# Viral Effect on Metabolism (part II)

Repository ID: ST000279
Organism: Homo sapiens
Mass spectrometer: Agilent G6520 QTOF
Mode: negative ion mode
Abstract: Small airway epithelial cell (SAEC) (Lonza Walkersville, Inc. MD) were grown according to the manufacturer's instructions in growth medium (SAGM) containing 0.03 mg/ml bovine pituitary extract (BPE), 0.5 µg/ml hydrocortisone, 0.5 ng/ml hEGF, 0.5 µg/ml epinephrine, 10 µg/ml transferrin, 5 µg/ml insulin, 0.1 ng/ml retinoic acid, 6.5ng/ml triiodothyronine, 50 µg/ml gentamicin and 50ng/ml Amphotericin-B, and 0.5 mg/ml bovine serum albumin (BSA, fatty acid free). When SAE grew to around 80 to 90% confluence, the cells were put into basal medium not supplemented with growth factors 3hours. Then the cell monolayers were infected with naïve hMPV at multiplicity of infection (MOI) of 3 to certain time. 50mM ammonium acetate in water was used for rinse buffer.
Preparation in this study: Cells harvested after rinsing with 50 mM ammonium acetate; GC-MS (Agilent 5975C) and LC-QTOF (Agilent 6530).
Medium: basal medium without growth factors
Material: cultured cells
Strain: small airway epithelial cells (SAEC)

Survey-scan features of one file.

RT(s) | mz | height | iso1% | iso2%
148 | 194.905 | 2.1e3 | - | -
149 | 794.949 | 6.5e3 | - | -
149 | 744.951 | 4.5e3 | 17 | -
150 | 694.955 | 3.7e3 | 18 | -
151 | 544.964 | 2.4e3 | - | -
151 | 409.091 | 2.4e3 | - | -
152 | 594.961 | 2.9e3 | - | -
153 | 644.958 | 3.2e3 | - | -
155 | 158.057 | 5.5e3 | - | -
160 | 126.030 | 2.6e3 | - | -
160 | 494.968 | 2.4e3 | - | -
162 | 794.949 | 2.5e3 | - | -
162 | 430.973 | 2.2e3 | - | -
163 | 380.975 | 2.5e3 | - | -
165 | 375.130 | 5.0e3 | 24 | -
166 | 444.971 | 2.3e3 | - | -
168 | 253.074 | 2.4e3 | - | -
169 | 330.980 | 3.1e3 | - | -
170 | 394.975 | 2.1e3 | - | -
175 | 280.984 | 3.8e3 | - | -
178 | 230.987 | 4.1e3 | - | -
180 | 395.246 | 2.4e3 | - | -
181 | 421.226 | 5.7e3 | 23 | -
181 | 351.221 | 2.9e3 | 31 | -
181 | 271.085 | 2.2e3 | - | -
183 | 381.230 | 2.3e3 | 33 | -
185 | 307.194 | 4.5e3 | 14 | -
187 | 377.235 | 3.0e3 | - | -
189 | 380.975 | 2.1e3 | - | -
190 | 293.178 | 5.1e3 | 25 | 11
190 | 225.080 | 2.4e3 | - | -
192 | 180.991 | 3.2e3 | - | -
193 | 349.204 | 6.4e3 | 26 | -
194 | 279.163 | 2.3e3 | - | -
196 | 339.199 | 2.9e3 | 23 | -
197 | 265.148 | 1.0e4 | 17 | 6
197 | 283.068 | 2.8e3 | 18 | -
198 | 250.144 | 2.3e3 | - | -
199 | 248.973 | 2.1e4 | - | -
200 | 325.184 | 8.7e3 | 27 | 11
203 | 280.984 | 3.1e3 | - | -
205 | 280.985 | 3.1e3 | - | -
205 | 130.993 | 2.9e3 | - | -
207 | 311.168 | 7.3e3 | - | -
210 | 271.084 | 2.7e3 | - | -
211 | 101.024 | 3.3e3 | - | -
212 | 135.049 | 3.1e3 | - | -
215 | 134.047 | 3.9e4 | - | -
215 | 230.988 | 3.5e3 | - | -
217 | 311.295 | 4.1e3 | 23 | -
218 | 391.016 | 2.2e3 | 26 | -
218 | 248.048 | 2.1e3 | - | -
219 | 429.124 | 4.3e3 | - | -
220 | 443.138 | 2.1e3 | - | -
223 | 427.125 | 2.1e4 | 22 | -
223 | 209.067 | 1.1e4 | 12 | -
223 | 272.063 | 2.5e3 | - | -
224 | 426.129 | 4.9e3 | - | -
225 | 245.043 | 4.6e4 | - | -
225 | 247.044 | 2.0e4 | - | -
228 | 313.040 | 3.0e3 | - | -
229 | 283.264 | 1.5e5 | 20 | 3
230 | 89.025 | 2.4e3 | - | -
231 | 251.095 | 3.1e3 | 19 | -
233 | 246.046 | 4.2e3 | - | -
235 | 281.248 | 6.4e3 | 21 | -
238 | 269.248 | 5.4e3 | 23 | -
241 | 241.073 | 5.7e4 | 16 | 2
241 | 263.050 | 2.2e3 | - | -
245 | 255.233 | 1.2e5 | 18 | 2
245 | 180.991 | 2.9e3 | - | -
246 | 130.993 | 3.4e3 | - | -
252 | 249.026 | 4.8e3 | - | -
252 | 337.234 | 2.1e3 | - | -
253 | 241.216 | 5.9e3 | - | -
256 | 193.054 | 7.0e3 | - | -
261 | 253.070 | 2.1e3 | 21 | -
263 | 227.201 | 1.2e4 | 17 | -
267 | 232.924 | 2.2e3 | - | -
269 | 249.024 | 5.6e3 | - | -
271 | 313.217 | 8.1e3 | - | -
275 | 314.221 | 2.2e3 | - | -
276 | 248.972 | 2.0e4 | 5 | -
281 | 301.216 | 2.7e3 | - | -
283 | 303.232 | 4.4e3 | 27 | -
283 | 255.028 | 2.3e3 | - | -
290 | 249.029 | 5.9e3 | - | -
292 | 299.201 | 1.0e4 | 23 | -
292 | 199.170 | 9.5e3 | 17 | -
296 | 1033.987 | 1.3e4 | 26 | -
296 | 1176.235 | 5.3e3 | 40 | 8
297 | 1040.039 | 6.6e3 | 24 | -
310 | 232.924 | 2.3e3 | - | -
316 | 293.176 | 2.4e3 | 20 | -
325 | 274.053 | 2.4e3 | - | -
327 | 233.045 | 7.7e3 | - | -
328 | 325.020 | 2.8e3 | - | -
331 | 230.988 | 3.4e3 | - | -
337 | 138.019 | 2.9e3 | - | -
341 | 171.138 | 3.5e3 | - | -
346 | 230.989 | 3.2e3 | - | -
348 | 337.235 | 2.5e3 | - | -
377 | 235.181 | 2.1e3 | - | -
379 | 143.108 | 9.3e3 | 11 | -
383 | 280.984 | 2.9e3 | - | -
384 | 325.022 | 2.4e3 | - | -
385 | 253.020 | 2.4e3 | - | -
386 | 175.043 | 9.9e4 | 13 | -
386 | 225.080 | 2.3e3 | - | -
387 | 285.100 | 1.1e4 | - | -
387 | 249.026 | 6.4e3 | 14 | -
387 | 281.248 | 3.2e3 | - | -
387 | 230.991 | 3.1e3 | - | -
400 | 61.989 | 3.9e3 | - | -
401 | 129.092 | 2.2e3 | - | -
406 | 286.102 | 2.2e3 | - | -
411 | 207.069 | 5.5e4 | 15 | 6
411 | 177.042 | 5.1e3 | - | -
411 | 249.025 | 5.1e3 | - | -
418 | 115.076 | 5.1e3 | - | -
436 | 242.176 | 3.5e4 | - | -
439 | 243.179 | 5.2e3 | 14 | -
447 | 249.025 | 4.7e3 | - | -
450 | 280.984 | 3.2e3 | - | -
455 | 391.284 | 6.9e3 | - | -
459 | 228.161 | 6.0e3 | 16 | -
467 | 121.029 | 3.7e3 | - | -
471 | 274.052 | 2.2e3 | - | -
472 | 249.031 | 4.9e3 | - | -
473 | 253.072 | 3.1e3 | - | -
483 | 161.010 | 3.7e3 | - | -
486 | 214.145 | 3.5e3 | - | -
486 | 253.018 | 2.2e3 | - | -
492 | 230.988 | 3.6e3 | - | -
498 | 249.027 | 4.8e3 | - | -
499 | 231.087 | 3.3e3 | - | -
507 | 217.072 | 5.0e3 | - | -
513 | 125.041 | 3.1e3 | - | -
519 | 249.031 | 6.1e3 | - | -
523 | 249.034 | 6.0e3 | - | -
524 | 274.053 | 2.6e3 | - | -
524 | 233.001 | 2.1e3 | 20 | 51
527 | 247.047 | 1.2e4 | - | -
527 | 325.019 | 2.8e3 | - | -
532 | 139.998 | 1.4e4 | - | -
540 | 280.983 | 2.5e3 | - | -
570 | 249.030 | 5.0e3 | - | -
584 | 237.091 | 2.5e3 | - | -
587 | 437.086 | 1.2e4 | - | -
590 | 438.089 | 2.7e3 | 27 | -
610 | 249.031 | 3.9e3 | - | -
619 | 163.025 | 5.7e3 | - | -
623 | 247.050 | 6.9e3 | - | -
631 | 156.956 | 2.4e3 | - | -
636 | 249.034 | 3.5e3 | - | -
637 | 194.940 | 2.2e3 | - | -
645 | 269.044 | 2.2e3 | 20 | -
650 | 255.025 | 3.1e3 | - | -
653 | 255.027 | 3.6e3 | - | -
653 | 134.973 | 2.2e3 | - | -
656 | 181.000 | 3.2e3 | - | -
656 | 257.046 | 2.7e3 | - | -
660 | 165.037 | 2.7e3 | - | -
662 | 176.983 | 7.2e3 | - | -
665 | 156.955 | 3.2e3 | - | -
665 | 244.906 | 2.7e3 | - | -
666 | 162.960 | 2.1e3 | - | -
667 | 116.963 | 6.4e3 | - | -
667 | 198.965 | 3.1e3 | - | -
668 | 141.017 | 3.1e4 | 7 | -
668 | 181.003 | 3.3e3 | - | -
668 | 246.980 | 2.6e3 | - | -
671 | 59.014 | 1.1e4 | - | -
674 | 164.978 | 2.5e3 | - | -
675 | 400.866 | 5.6e3 | - | -
675 | 246.899 | 2.5e3 | - | -
676 | 350.868 | 2.7e3 | - | -
677 | 294.903 | 1.2e4 | - | -
677 | 204.966 | 2.7e3 | - | -
677 | 242.948 | 2.2e3 | - | -
678 | 334.895 | 6.1e3 | - | -
681 | 98.952 | 2.8e3 | - | -
682 | 352.861 | 2.2e3 | - | -
683 | 310.878 | 4.4e3 | - | -
685 | 228.931 | 1.0e4 | - | -
686 | 188.939 | 3.4e4 | - | -
687 | 416.842 | 2.6e3 | - | -
688 | 247.049 | 6.0e3 | - | -
689 | 249.033 | 2.9e3 | - | -
691 | 122.967 | 1.7e4 | - | -
698 | 156.955 | 2.7e3 | - | -
700 | 244.905 | 3.2e3 | - | -
701 | 195.049 | 3.1e3 | - | -
701 | 127.026 | 2.9e3 | - | -
728 | 247.049 | 6.1e3 | - | -
732 | 204.913 | 7.9e3 | - | -
740 | 607.379 | 2.2e3 | - | -
749 | 249.033 | 3.0e3 | - | -
754 | 249.029 | 2.9e3 | - | -
761 | 249.032 | 2.7e3 | - | -
766 | 249.027 | 2.6e3 | - | -
775 | 138.942 | 5.2e3 | - | -
777 | 249.032 | 2.5e3 | - | -
778 | 607.383 | 2.4e3 | - | -
788 | 746.054 | 3.2e3 | 32 | -
788 | 744.024 | 2.6e3 | - | -
789 | 562.034 | 8.2e4 | 19 | -
789 | 706.056 | 9.3e3 | - | -
789 | 584.015 | 5.6e3 | 23 | -
789 | 426.021 | 2.5e3 | - | -
790 | 540.053 | 3.3e5 | 18 | 4
790 | 724.073 | 1.2e4 | 26 | 9
790 | 408.010 | 3.4e3 | - | -
790 | 728.044 | 3.2e3 | 31 | -
791 | 662.100 | 2.4e5 | 24 | 6
791 | 684.082 | 3.1e4 | 27 | 7
791 | 578.008 | 2.3e4 | 19 | 12
791 | 722.039 | 7.1e3 | 34 | -
791 | 993.658 | 6.3e3 | 74 | -
791 | 740.047 | 2.9e3 | 28 | 19
792 | 707.063 | 2.7e3 | 32 | -
792 | 720.059 | 2.5e3 | 37 | -
802 | 514.299 | 2.2e3 | - | -
804 | 249.028 | 2.6e3 | - | -
807 | 487.281 | 2.4e3 | - | -
810 | 700.056 | 2.3e3 | 30 | -
823 | 416.269 | 3.8e3 | - | -
823 | 249.026 | 2.7e3 | - | -
830 | 285.046 | 2.6e3 | - | -
833 | 285.098 | 2.7e3 | - | -
838 | 473.284 | 2.4e3 | 41 | -
849 | 459.310 | 2.8e3 | 29 | -
850 | 982.996 | 1.9e4 | 20 | -
850 | 996.007 | 2.8e3 | 21 | -
864 | 253.020 | 3.4e3 | - | -
869 | 249.026 | 3.1e3 | - | -
888 | 247.047 | 4.2e3 | - | -
899 | 325.019 | 2.2e3 | - | -
902 | 249.027 | 2.7e3 | - | -
910 | 232.924 | 4.1e3 | - | -
910 | 136.937 | 3.5e3 | - | -
913 | 154.947 | 1.2e4 | - | -
914 | 172.958 | 1.7e4 | - | -
916 | 435.285 | 2.3e3 | - | -
922 | 329.030 | 1.5e4 | 14 | -
922 | 351.011 | 3.6e3 | - | -
922 | 313.052 | 2.3e3 | - | -
928 | 344.005 | 3.0e3 | - | -
928 | 258.921 | 2.5e3 | 23 | -
928 | 205.040 | 2.3e3 | - | -
930 | 130.993 | 3.1e3 | - | -
931 | 238.978 | 4.0e3 | - | -
933 | 187.097 | 2.2e3 | - | -
938 | 572.078 | 1.2e4 | 22 | 6
939 | 188.979 | 3.3e3 | - | -
940 | 117.019 | 5.9e4 | 6 | -
940 | 73.030 | 7.1e3 | - | -
941 | 133.014 | 2.5e5 | 5 | 1
941 | 115.004 | 6.0e4 | 5 | -
941 | 71.014 | 1.2e4 | - | -
941 | 154.993 | 7.8e3 | 5 | -
941 | 139.001 | 7.5e3 | - | -
941 | 188.981 | 3.7e3 | - | -
941 | 289.016 | 3.5e3 | - | -
941 | 136.985 | 2.7e3 | - | -
942 | 275.021 | 2.4e4 | 10 | -
942 | 170.971 | 2.2e3 | - | -
943 | 274.025 | 6.1e3 | - | -
943 | 564.050 | 2.6e3 | - | -
944 | 542.068 | 2.0e4 | 22 | 5
945 | 712.135 | 3.6e3 | 33 | -
946 | 696.140 | 1.1e4 | 31 | -
946 | 585.073 | 8.4e3 | 24 | 5
948 | 230.015 | 5.1e3 | - | -
948 | 481.010 | 2.4e3 | - | -
949 | 229.012 | 8.0e4 | 6 | 3
949 | 236.988 | 8.4e3 | - | -
949 | 314.966 | 4.0e3 | 21 | 24
949 | 235.991 | 2.3e3 | - | -
950 | 138.981 | 1.2e4 | - | -
950 | 459.029 | 9.1e3 | 14 | -
950 | 173.008 | 8.4e3 | - | -
950 | 129.021 | 2.6e3 | - | -
951 | 96.970 | 1.8e4 | - | -
951 | 678.094 | 7.7e3 | 25 | -
951 | 78.959 | 2.8e3 | - | -
952 | 306.989 | 3.9e3 | 10 | -
952 | 828.110 | 3.4e3 | 29 | -
952 | 1036.149 | 2.7e3 | 42 | -
953 | 806.129 | 2.9e4 | 33 | 10
953 | 822.105 | 9.4e3 | 38 | 19
953 | 489.040 | 9.4e3 | 16 | -
953 | 384.967 | 4.9e3 | 17 | -
953 | 720.102 | 4.1e3 | 27 | -
953 | 270.967 | 3.0e3 | - | -
953 | 190.973 | 2.2e3 | - | -
954 | 784.149 | 3.4e5 | 31 | 8
954 | 391.570 | 2.2e4 | 34 | -
954 | 255.087 | 5.0e3 | - | -
954 | 714.117 | 3.5e3 | 34 | -
954 | 495.060 | 2.8e3 | - | -
954 | 145.015 | 2.7e3 | - | -
954 | 511.021 | 2.2e3 | - | -
955 | 698.121 | 3.1e4 | 26 | 7
955 | 265.042 | 2.7e4 | - | -
955 | 207.014 | 8.0e3 | 8 | -
955 | 271.030 | 2.4e3 | - | -
956 | 1066.160 | 4.6e3 | 42 | 23
956 | 528.052 | 4.3e3 | 23 | -
956 | 1074.188 | 4.0e3 | 46 | 18
956 | 310.995 | 2.5e3 | - | -
956 | 1096.170 | 2.4e3 | 43 | 20
956 | 326.981 | 2.3e3 | - | -
957 | 525.070 | 5.3e3 | 9 | -
957 | 160.962 | 3.8e3 | - | -
957 | 555.081 | 3.5e3 | - | -
958 | 519.050 | 2.0e4 | 15 | -
958 | 782.132 | 5.6e3 | 34 | -
958 | 541.032 | 4.3e3 | - | -
958 | 388.973 | 3.0e3 | - | -
959 | 259.022 | 1.6e5 | 7 | 2
959 | 289.033 | 1.1e5 | 9 | -
959 | 549.061 | 1.9e4 | 18 | 7
959 | 199.001 | 8.3e3 | - | -
959 | 579.070 | 6.3e3 | 20 | 8
959 | 571.043 | 4.5e3 | - | -
960 | 368.060 | 1.6e4 | - | -
960 | 356.989 | 1.5e4 | 11 | 11
960 | 387.000 | 1.2e4 | 11 | -
960 | 378.973 | 4.2e3 | - | -
960 | 336.999 | 3.2e3 | - | -
960 | 367.008 | 3.0e3 | - | -
960 | 628.088 | 2.6e3 | 22 | -
960 | 904.097 | 2.1e3 | 46 | -
961 | 118.942 | 5.1e3 | - | -
961 | 408.981 | 2.7e3 | - | -
961 | 455.095 | 2.7e3 | - | -
961 | 309.013 | 2.2e3 | - | -
964 | 288.950 | 7.6e3 | - | -
964 | 270.939 | 3.0e3 | - | -
965 | 297.060 | 1.3e4 | 10 | -
965 | 664.115 | 9.6e3 | 30 | 10
965 | 255.038 | 7.4e3 | - | -
965 | 198.954 | 2.2e3 | - | -
968 | 313.055 | 6.3e3 | 13 | -
969 | 369.045 | 3.0e3 | - | -
970 | 254.007 | 5.7e3 | - | -
977 | 346.055 | 2.8e4 | 13 | 3
977 | 368.041 | 3.6e3 | - | -
979 | 122.967 | 3.2e3 | - | -
982 | 165.019 | 7.1e5 | 8 | 1
982 | 121.030 | 6.9e5 | 7 | 1
982 | 77.040 | 4.3e4 | 9 | -
982 | 187.001 | 1.7e4 | 9 | -
982 | 353.027 | 1.2e4 | 20 | 5
982 | 143.012 | 3.4e3 | - | -
983 | 202.975 | 5.2e3 | 8 | -
993 | 434.297 | 4.2e3 | - | -
999 | 581.368 | 5.1e3 | - | -
999 | 138.941 | 2.9e3 | - | -
1002 | 248.972 | 4.7e3 | - | -
1006 | 558.063 | 2.8e3 | - | -
1009 | 174.951 | 3.9e3 | - | -
1020 | 473.283 | 2.1e3 | - | -
1022 | 447.274 | 2.8e3 | - | -
1030 | 362.050 | 1.4e5 | 14 | 3
1030 | 384.031 | 1.7e4 | 16 | 4
1030 | 725.107 | 3.8e3 | 32 | -
1030 | 406.014 | 2.5e3 | 14 | -
1031 | 400.005 | 6.1e3 | 17 | 11
1032 | 440.027 | 2.1e3 | - | -
1033 | 194.906 | 2.5e3 | - | -
1041 | 194.938 | 2.2e3 | - | -
1043 | 173.957 | 2.2e3 | - | -
1048 | 390.253 | 3.8e3 | - | -
1049 | 408.281 | 3.0e3 | - | -
1050 | 136.937 | 3.8e3 | - | -
1050 | 449.290 | 2.8e3 | - | -
1054 | 784.148 | 4.0e3 | 43 | -
1054 | 258.921 | 3.3e3 | - | -
1056 | 433.295 | 1.5e4 | - | -
1057 | 247.056 | 2.1e3 | - | -
1059 | 232.924 | 4.4e3 | 18 | 17
1059 | 435.285 | 2.5e3 | - | -
1059 | 173.957 | 2.3e3 | - | -
1060 | 154.947 | 1.3e4 | - | -
1060 | 407.279 | 1.0e4 | - | -
1063 | 174.955 | 2.2e3 | - | -
1067 | 275.017 | 2.4e5 | 7 | 2
1067 | 312.972 | 1.2e4 | 10 | 13
1067 | 573.022 | 7.3e3 | - | -
1067 | 318.980 | 3.9e3 | 10 | -
1067 | 588.995 | 2.4e3 | 21 | 17
1068 | 296.998 | 3.0e4 | 8 | 4
1068 | 551.040 | 2.0e4 | 15 | 5
1068 | 316.973 | 3.8e3 | 18 | -
1068 | 257.007 | 2.8e3 | - | -
1069 | 177.041 | 4.7e3 | - | -
1069 | 378.990 | 2.6e3 | 19 | -
1070 | 245.007 | 5.4e3 | - | -
